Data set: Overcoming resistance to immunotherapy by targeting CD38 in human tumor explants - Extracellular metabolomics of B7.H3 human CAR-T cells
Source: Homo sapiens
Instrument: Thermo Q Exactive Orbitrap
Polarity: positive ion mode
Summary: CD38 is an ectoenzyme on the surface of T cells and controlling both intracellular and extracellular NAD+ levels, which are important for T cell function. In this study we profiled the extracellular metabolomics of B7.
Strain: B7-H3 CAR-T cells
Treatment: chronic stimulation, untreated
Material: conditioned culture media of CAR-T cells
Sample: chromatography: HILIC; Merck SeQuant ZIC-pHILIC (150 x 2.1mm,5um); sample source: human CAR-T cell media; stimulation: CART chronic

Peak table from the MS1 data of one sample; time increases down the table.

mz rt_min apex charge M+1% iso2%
656.833 17.85 6.8e5 - - -
634.850 17.85 5.9e5 - - -
697.322 17.85 5.7e5 - - -
876.277 17.85 5.2e5 - - -
186.957 17.85 4.5e5 - - -
234.822 17.85 4.4e5 - - -
719.303 17.85 4.1e5 - - -
550.871 17.85 3.9e5 - - -
129.113 17.85 3.9e5 - - -
70.316 17.85 3.7e5 - - -
234.929 17.87 1.4e6 - - -
128.965 17.87 7.1e5 - - -
583.811 17.87 6.4e5 - - -
274.890 17.87 6.1e5 - - -
802.817 17.87 4.0e5 - - -
466.857 17.87 4.0e5 - - -
404.887 17.91 8.9e5 - - -
877.748 17.91 5.7e5 - - -
128.914 17.93 1.8e6 - - -
168.938 17.93 4.8e5 - - -
128.970 17.94 8.6e5 - - -
128.940 17.94 6.5e5 - - -
128.936 17.96 3.6e5 - - -
78.956 18.00 2.1e6 - - -
128.970 18.00 7.1e5 - - -
830.780 18.00 4.0e5 - - -
652.767 18.02 1.0e6 - - -
900.768 18.02 6.1e5 - - -
922.751 18.02 5.8e5 - - -
872.771 18.02 3.5e5 - - -
546.804 18.04 1.4e6 - - -
436.841 18.04 1.1e6 - - -
754.785 18.04 8.0e5 - - -
798.749 18.04 7.1e5 - - -
780.713 18.04 5.2e5 - - -
842.713 18.04 3.6e5 - - -
502.813 18.06 3.6e6 1 5 8
568.785 18.06 3.4e6 1 7 12
440.839 18.06 3.1e6 - - -
524.821 18.06 2.4e6 - - -
